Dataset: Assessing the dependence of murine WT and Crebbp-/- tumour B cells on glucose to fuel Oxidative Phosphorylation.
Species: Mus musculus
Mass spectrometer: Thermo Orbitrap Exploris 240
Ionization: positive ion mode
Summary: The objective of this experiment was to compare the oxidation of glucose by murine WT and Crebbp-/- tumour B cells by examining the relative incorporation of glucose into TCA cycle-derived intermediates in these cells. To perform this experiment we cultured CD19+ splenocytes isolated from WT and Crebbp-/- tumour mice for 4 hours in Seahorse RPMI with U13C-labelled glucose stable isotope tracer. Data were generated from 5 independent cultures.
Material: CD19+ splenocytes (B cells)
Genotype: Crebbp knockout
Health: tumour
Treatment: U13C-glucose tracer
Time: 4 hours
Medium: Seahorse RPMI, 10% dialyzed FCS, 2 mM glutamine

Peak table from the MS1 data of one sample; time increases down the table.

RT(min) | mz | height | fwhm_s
1.25 | 536.166 | 8.6e5 | 15
1.25 | 70.926 | 8.0e5 | 7
1.25 | 698.500 | 5.9e5 | 12
1.25 | 83.170 | 3.6e5 | 16
1.25 | 81.618 | 2.9e5 | 18
1.25 | 818.569 | 2.8e5 | 19
1.25 | 71.038 | 2.6e5 | 12
1.25 | 863.635 | 2.3e5 | 10
1.25 | 88.062 | 2.2e5 | 9
1.25 | 628.552 | 2.1e5 | 20
1.25 | 82.280 | 1.7e5 | 11
1.26 | 610.185 | 9.9e5 | 12
1.26 | 839.636 | 9.4e5 | 19
1.26 | 89.955 | 6.8e5 | 14
1.26 | 854.570 | 6.3e5 | 11
1.26 | 805.557 | 6.3e5 | 13
1.26 | 425.775 | 6.0e5 | 7
1.26 | 860.617 | 5.8e5 | 15
1.26 | 88.290 | 4.9e5 | 5
1.26 | 89.731 | 4.6e5 | 4
1.26 | 554.176 | 4.5e5 | 7
1.26 | 728.560 | 4.4e5 | 22
1.26 | 389.112 | 4.1e5 | 11
1.26 | 538.520 | 4.1e5 | 8
1.26 | 690.507 | 3.7e5 | 19
1.26 | 684.203 | 3.5e5 | 20
1.26 | 90.066 | 3.1e5 | 21
1.26 | 628.196 | 2.9e5 | 6
1.26 | 85.395 | 2.7e5 | 19
1.26 | 90.401 | 2.6e5 | 16
1.26 | 228.123 | 2.6e5 | 16
1.26 | 705.562 | 2.5e5 | 25
1.26 | 92.510 | 2.5e5 | 14
1.26 | 773.533 | 2.5e5 | 7
1.26 | 772.567 | 2.4e5 | 17
1.26 | 371.101 | 2.3e5 | 5
1.26 | 189.643 | 2.2e5 | 4
1.26 | 824.618 | 2.1e5 | 9
1.26 | 195.643 | 2.1e5 | 4
1.26 | 83.394 | 1.9e5 | 10
1.26 | 92.845 | 1.5e5 | 5
1.26 | 92.958 | 1.5e5 | 8
1.28 | 788.523 | 6.3e5 | 11
1.28 | 84.844 | 5.2e5 | 5
1.28 | 90.179 | 5.2e5 | 16
1.28 | 526.362 | 4.7e5 | 9
1.28 | 790.576 | 4.4e5 | 12
1.28 | 721.557 | 4.2e5 | 12
1.28 | 263.684 | 3.9e5 | 6
1.28 | 791.579 | 3.8e5 | 8
1.28 | 85.399 | 3.5e5 | 15
1.28 | 772.528 | 3.0e5 | 14
1.28 | 817.595 | 3.0e5 | 14
1.28 | 271.526 | 2.9e5 | 6
1.28 | 90.956 | 2.8e5 | 11
1.28 | 88.401 | 2.6e5 | 19
1.28 | 89.842 | 2.4e5 | 18
1.28 | 88.066 | 2.4e5 | 16
1.28 | 90.178 | 2.4e5 | 16
1.28 | 83.618 | 1.7e5 | 7
1.30 | 87.288 | 9.6e5 | 16
1.30 | 89.619 | 9.2e5 | 10
1.30 | 82.956 | 8.6e5 | 5
1.30 | 858.602 | 8.0e5 | 14
1.30 | 778.540 | 7.1e5 | 8
1.30 | 719.543 | 6.6e5 | 15
1.30 | 790.619 | 6.3e5 | 19
1.30 | 87.175 | 4.9e5 | 16
1.30 | 755.542 | 4.8e5 | 15
1.30 | 825.656 | 3.9e5 | 16
1.30 | 87.399 | 3.4e5 | 16
1.30 | 821.589 | 3.4e5 | 15
1.30 | 84.062 | 3.3e5 | 15
1.30 | 657.342 | 3.3e5 | 10
1.30 | 700.528 | 3.1e5 | 12
1.30 | 92.734 | 3.0e5 | 12
1.30 | 84.947 | 2.8e5 | 15
1.30 | 463.131 | 2.7e5 | 9
1.30 | 297.083 | 2.6e5 | 10
1.30 | 89.954 | 2.3e5 | 14
1.30 | 85.511 | 1.9e5 | 10
1.30 | 87.623 | 1.9e5 | 13
1.30 | 536.504 | 1.8e5 | 6
1.30 | 90.291 | 1.7e5 | 4
1.30 | 189.894 | 1.4e5 | 5
1.31 | 771.564 | 9.1e5 | 14
1.31 | 779.579 | 8.3e5 | 15
1.31 | 766.576 | 7.6e5 | 16
1.31 | 87.287 | 5.7e5 | 15
1.31 | 84.509 | 5.4e5 | 19
1.31 | 856.585 | 5.3e5 | 12
1.31 | 822.601 | 4.8e5 | 16
1.31 | 862.632 | 4.7e5 | 20
1.31 | 692.559 | 3.5e5 | 16
1.31 | 480.158 | 3.5e5 | 13
1.31 | 743.579 | 3.5e5 | 16
1.31 | 81.730 | 3.4e5 | 13
1.31 | 190.147 | 3.3e5 | 8
1.31 | 189.644 | 3.2e5 | 13
1.31 | 81.731 | 2.6e5 | 16
1.31 | 87.511 | 2.5e5 | 15
1.31 | 762.508 | 2.2e5 | 14
1.31 | 714.507 | 2.2e5 | 10
1.31 | 81.171 | 1.9e5 | 12
1.31 | 183.140 | 1.7e5 | 8
1.31 | 680.572 | 1.7e5 | 7
1.31 | 196.651 | 1.4e5 | 6
1.33 | 87.512 | 7.7e5 | 16
1.33 | 757.584 | 6.1e5 | 6
1.33 | 864.647 | 5.1e5 | 11
1.33 | 184.073 | 4.9e5 | 19
1.33 | 628.183 | 4.6e5 | 6
1.33 | 783.637 | 4.3e5 | 20
1.33 | 820.585 | 3.9e5 | 19
1.33 | 798.600 | 3.7e5 | 15
1.33 | 149.023 | 3.3e5 | 18
1.33 | 716.559 | 3.2e5 | 14
1.33 | 78.504 | 2.9e5 | 14
1.33 | 351.912 | 2.6e5 | 9
1.33 | 426.277 | 2.5e5 | 8
1.33 | 446.254 | 2.4e5 | 5
1.33 | 87.398 | 2.4e5 | 9
1.33 | 809.653 | 2.2e5 | 14
1.33 | 703.546 | 2.2e5 | 19
1.33 | 86.728 | 2.1e5 | 12
1.33 | 90.290 | 1.7e5 | 12
1.33 | 731.621 | 1.7e5 | 9
1.34 | 720.554 | 8.8e5 | 13
1.34 | 774.601 | 7.7e5 | 20
1.34 | 81.507 | 7.3e5 | 16
1.34 | 814.634 | 6.5e5 | 20
1.34 | 816.591 | 5.7e5 | 14
1.34 | 841.643 | 5.0e5 | 16
1.34 | 83.068 | 4.5e5 | 18
1.34 | 729.591 | 3.9e5 | 14
1.34 | 449.185 | 3.5e5 | 12
1.34 | 538.163 | 3.1e5 | 14
1.34 | 700.590 | 2.3e5 | 15
1.34 | 638.355 | 2.1e5 | 6
1.34 | 199.169 | 1.9e5 | 18
1.36 | 82.956 | 1.0e6 | 6
1.36 | 754.540 | 8.2e5 | 16
1.36 | 798.635 | 7.4e5 | 14
1.36 | 758.535 | 5.8e5 | 11
1.36 | 758.525 | 5.8e5 | 16
1.36 | 374.307 | 5.4e5 | 15
1.36 | 415.342 | 4.9e5 | 11
1.36 | 405.321 | 4.7e5 | 14
1.36 | 226.993 | 4.2e5 | 10
1.36 | 415.228 | 3.6e5 | 7
1.36 | 732.512 | 3.1e5 | 7
1.36 | 82.732 | 3.0e5 | 17
1.36 | 473.265 | 2.6e5 | 19
1.36 | 81.953 | 2.4e5 | 16
1.36 | 427.303 | 2.3e5 | 10
1.36 | 646.614 | 2.2e5 | 12
1.36 | 329.005 | 2.2e5 | 14
1.36 | 756.588 | 2.1e5 | 17
1.36 | 84.956 | 2.1e5 | 17
1.36 | 78.287 | 1.8e5 | 16
1.36 | 190.398 | 1.8e5 | 17
1.36 | 196.147 | 1.7e5 | 16
1.36 | 85.847 | 1.6e5 | 10
1.37 | 79.401 | 8.1e5 | 8
1.37 | 720.591 | 7.7e5 | 14
1.37 | 387.311 | 7.2e5 | 14
1.37 | 770.567 | 5.8e5 | 11
1.37 | 84.844 | 5.4e5 | 12
1.37 | 691.529 | 5.4e5 | 19
1.37 | 704.559 | 4.8e5 | 16
1.37 | 84.733 | 4.7e5 | 16
1.37 | 702.544 | 4.4e5 | 20
1.37 | 679.570 | 4.1e5 | 16
1.37 | 341.305 | 3.9e5 | 16
1.37 | 550.308 | 3.5e5 | 14
1.37 | 675.544 | 3.2e5 | 14
1.37 | 731.578 | 3.1e5 | 17
1.37 | 678.508 | 2.9e5 | 13
1.37 | 689.560 | 2.6e5 | 16
1.37 | 135.080 | 2.6e5 | 10
1.37 | 789.527 | 2.4e5 | 16
1.37 | 103.803 | 2.3e5 | 10
1.37 | 195.644 | 2.2e5 | 8
1.37 | 79.842 | 1.7e5 | 5
1.39 | 331.284 | 9.8e5 | 22
1.39 | 373.295 | 7.9e5 | 13
1.39 | 348.311 | 7.5e5 | 21
1.39 | 824.652 | 6.5e5 | 19
1.39 | 742.575 | 6.3e5 | 16
1.39 | 397.201 | 6.2e5 | 13
1.39 | 404.220 | 5.7e5 | 12
1.39 | 79.512 | 3.8e5 | 17
1.39 | 437.194 | 3.5e5 | 21
1.39 | 226.995 | 3.3e5 | 16
1.39 | 461.273 | 2.8e5 | 18
1.39 | 108.060 | 2.7e5 | 5
1.39 | 357.300 | 2.6e5 | 14
1.39 | 353.267 | 2.4e5 | 9
1.39 | 441.208 | 2.3e5 | 15
1.39 | 76.175 | 1.9e5 | 14
1.39 | 846.443 | 1.9e5 | 6
1.40 | 76.286 | 8.9e5 | 8
1.40 | 387.193 | 8.8e5 | 13
1.40 | 376.342 | 6.9e5 | 24
1.40 | 81.619 | 6.0e5 | 17
1.40 | 732.589 | 5.7e5 | 14
1.40 | 295.118 | 4.8e5 | 12
1.40 | 717.615 | 4.1e5 | 16
1.40 | 840.644 | 3.8e5 | 9
1.40 | 243.685 | 3.4e5 | 14
1.40 | 375.311 | 3.4e5 | 11
1.40 | 784.635 | 2.8e5 | 17
1.40 | 729.562 | 2.7e5 | 16
1.40 | 800.616 | 2.6e5 | 17
1.40 | 433.353 | 2.5e5 | 17
1.40 | 82.515 | 2.3e5 | 18
1.40 | 79.290 | 1.8e5 | 17
1.42 | 279.159 | 5.6e5 | 17
1.42 | 785.652 | 4.8e5 | 17
1.42 | 719.561 | 4.4e5 | 20
1.42 | 78.175 | 4.2e5 | 11
1.42 | 76.398 | 3.5e5 | 16
1.42 | 585.318 | 2.9e5 | 7
1.42 | 119.087 | 2.4e5 | 16
1.42 | 697.579 | 2.2e5 | 11
1.42 | 327.008 | 2.1e5 | 10
1.43 | 79.401 | 8.4e5 | 9
1.43 | 701.560 | 7.9e5 | 13
1.43 | 460.270 | 7.5e5 | 17
1.43 | 658.543 | 6.6e5 | 15
1.43 | 732.615 | 6.1e5 | 18
1.43 | 313.274 | 4.9e5 | 16
1.43 | 721.594 | 2.7e5 | 18
1.43 | 163.075 | 1.9e5 | 16
1.43 | 239.128 | 1.8e5 | 9
1.45 | 812.674 | 1.0e6 | 20
1.45 | 428.374 | 6.2e5 | 12
1.45 | 798.533 | 6.1e5 | 13
1.45 | 207.159 | 5.5e5 | 7
1.45 | 739.587 | 5.4e5 | 16
1.45 | 538.387 | 5.2e5 | 11
1.45 | 183.078 | 4.4e5 | 6
1.45 | 158.154 | 4.3e5 | 10
1.45 | 423.351 | 4.1e5 | 16
1.45 | 402.339 | 2.8e5 | 18
1.45 | 362.759 | 2.6e5 | 11
1.45 | 413.307 | 2.2e5 | 11
1.45 | 552.403 | 2.1e5 | 7
1.45 | 728.621 | 1.3e5 | 10
1.46 | 228.196 | 8.5e5 | 14
1.46 | 359.316 | 6.7e5 | 26
1.46 | 508.376 | 6.7e5 | 11
1.46 | 458.235 | 5.1e5 | 13
1.46 | 544.340 | 4.8e5 | 10
1.46 | 651.538 | 3.8e5 | 16
1.46 | 438.298 | 3.1e5 | 11
1.46 | 791.626 | 3.0e5 | 21
1.46 | 388.314 | 2.7e5 | 13
1.46 | 526.292 | 2.6e5 | 11
1.46 | 224.186 | 2.3e5 | 5
1.46 | 756.574 | 1.9e5 | 7
1.46 | 810.653 | 1.9e5 | 8
1.48 | 426.358 | 8.4e5 | 12
1.48 | 546.354 | 5.5e5 | 14
1.48 | 454.293 | 5.0e5 | 11
1.48 | 466.329 | 2.9e5 | 10
1.48 | 550.387 | 2.9e5 | 9
1.48 | 769.506 | 2.8e5 | 13
1.48 | 692.533 | 1.9e5 | 10
1.48 | 225.149 | 1.5e5 | 7
1.49 | 398.327 | 1.0e6 | 9
1.49 | 494.324 | 5.8e5 | 8
1.49 | 476.307 | 5.6e5 | 7
1.49 | 244.191 | 4.2e5 | 6
1.49 | 496.316 | 4.1e5 | 8
1.49 | 564.359 | 3.4e5 | 6
1.49 | 384.221 | 3.2e5 | 16
1.49 | 226.180 | 3.0e5 | 11
1.49 | 520.341 | 2.6e5 | 11
1.49 | 608.386 | 2.6e5 | 8
1.49 | 478.328 | 2.5e5 | 6
1.49 | 758.628 | 1.3e5 | 5
1.51 | 432.280 | 3.4e5 | 7
1.51 | 766.606 | 1.9e5 | 8
1.52 | 510.392 | 3.8e5 | 11
1.52 | 249.206 | 3.7e5 | 8
1.52 | 440.314 | 2.5e5 | 9
1.54 | 179.128 | 9.6e5 | 5
1.54 | 480.345 | 6.5e5 | 10
1.54 | 76.286 | 6.3e5 | 4
1.54 | 242.175 | 2.8e5 | 15
1.54 | 370.295 | 2.6e5 | 5
1.54 | 124.085 | 2.4e5 | 8
1.54 | 180.102 | 2.4e5 | 10
1.54 | 199.112 | 2.3e5 | 10
1.54 | 399.330 | 2.2e5 | 5
1.54 | 167.107 | 2.1e5 | 12
1.54 | 288.144 | 1.5e5 | 7
1.54 | 297.160 | 1.5e5 | 6
1.54 | 353.207 | 1.3e5 | 15
1.55 | 343.296 | 9.8e5 | 5
1.55 | 518.322 | 7.7e5 | 9
1.55 | 416.337 | 6.5e5 | 5
1.55 | 468.309 | 5.0e5 | 5
1.55 | 344.280 | 4.8e5 | 5
1.55 | 344.228 | 3.1e5 | 4
1.55 | 388.254 | 3.0e5 | 5
1.55 | 371.327 | 3.0e5 | 5
1.55 | 193.143 | 2.7e5 | 5
1.55 | 146.118 | 2.2e5 | 8
1.55 | 226.144 | 2.2e5 | 9
1.55 | 193.134 | 2.1e5 | 11
1.55 | 253.155 | 1.4e5 | 27
1.57 | 165.112 | 1.0e6 | 4
1.57 | 313.176 | 6.6e5 | 7
1.57 | 388.306 | 3.9e5 | 3
1.57 | 183.102 | 2.3e5 | 12
1.57 | 244.118 | 1.6e5 | 15
1.57 | 217.107 | 1.4e5 | 11
1.57 | 137.107 | 1.3e5 | 7
1.58 | 228.123 | 9.6e5 | 4
1.58 | 192.159 | 9.3e5 | 5
1.58 | 422.185 | 8.0e5 | 5
1.58 | 506.206 | 6.0e5 | 3
1.58 | 212.087 | 5.7e5 | 11
1.58 | 195.121 | 5.6e5 | 12
1.58 | 332.243 | 4.5e5 | 3
1.58 | 394.189 | 4.5e5 | 4
1.58 | 438.179 | 4.2e5 | 4
1.58 | 380.174 | 4.0e5 | 4
1.58 | 707.428 | 3.1e5 | 7
1.58 | 288.217 | 2.8e5 | 3
1.58 | 585.317 | 2.6e5 | 5
1.58 | 336.148 | 2.3e5 | 5
1.58 | 785.320 | 2.2e5 | 5
1.58 | 262.144 | 2.0e5 | 7
1.58 | 735.460 | 1.9e5 | 8
1.58 | 286.201 | 1.8e5 | 7
1.58 | 302.196 | 1.3e5 | 4
1.60 | 260.186 | 7.9e5 | 4
1.60 | 110.065 | 6.0e5 | 6
1.60 | 518.275 | 3.4e5 | 9
1.60 | 410.185 | 3.3e5 | 4
1.60 | 300.290 | 3.2e5 | 27
1.60 | 396.169 | 3.2e5 | 5
1.60 | 312.144 | 2.2e5 | 5
1.60 | 318.155 | 2.0e5 | 7
1.60 | 281.150 | 1.7e5 | 7
1.60 | 206.139 | 1.7e5 | 7
1.60 | 421.200 | 1.6e5 | 12
1.60 | 452.285 | 1.4e5 | 8
1.60 | 208.133 | 1.4e5 | 30
1.60 | 216.123 | 1.3e5 | 9
1.62 | 578.274 | 8.7e5 | 15
1.62 | 186.112 | 5.1e5 | 17
1.62 | 385.197 | 4.6e5 | 7
1.62 | 330.155 | 3.1e5 | 6
1.62 | 246.134 | 2.9e5 | 10
1.62 | 524.216 | 2.8e5 | 5
1.62 | 326.160 | 2.7e5 | 4
1.62 | 187.108 | 2.3e5 | 19
1.62 | 198.124 | 2.0e5 | 11
1.62 | 142.086 | 1.8e5 | 5
1.62 | 246.170 | 1.7e5 | 7
1.62 | 196.097 | 1.7e5 | 6
1.62 | 154.086 | 1.6e5 | 10
1.62 | 659.288 | 1.3e5 | 11
1.62 | 158.081 | 1.0e5 | 14
1.63 | 212.088 | 7.3e5 | 6
1.63 | 280.121 | 5.8e5 | 7
1.63 | 215.094 | 5.3e5 | 19
1.63 | 353.266 | 2.3e5 | 9
1.63 | 381.298 | 2.2e5 | 7
1.63 | 615.262 | 2.1e5 | 9
1.63 | 196.080 | 1.8e5 | 18
1.63 | 261.160 | 1.6e5 | 10
1.63 | 198.112 | 1.5e5 | 10
1.63 | 439.211 | 1.5e5 | 8
1.63 | 212.138 | 1.5e5 | 22
1.63 | 610.264 | 1.0e5 | 9
1.63 | 157.097 | 1.0e5 | 17
1.63 | 294.134 | 1.0e5 | 5
1.63 | 229.118 | 8.9e4 | 8
1.65 | 220.118 | 1.0e6 | 7
1.65 | 212.084 | 3.3e5 | 4
1.65 | 160.097 | 2.6e5 | 16
1.65 | 212.107 | 2.2e5 | 16
1.65 | 210.112 | 2.0e5 | 17
1.65 | 215.103 | 1.3e5 | 18
1.65 | 317.171 | 9.3e4 | 14
1.65 | 519.279 | 9.2e4 | 6
1.65 | 798.541 | 8.3e4 | 19
1.66 | 120.066 | 2.1e5 | 20
1.66 | 151.097 | 1.9e5 | 14
1.66 | 291.640 | 1.8e5 | 13
1.66 | 156.081 | 1.4e5 | 19
1.66 | 447.692 | 1.3e5 | 10
1.66 | 742.654 | 1.1e5 | 6
1.66 | 757.585 | 9.0e4 | 5
1.68 | 213.123 | 4.6e5 | 20
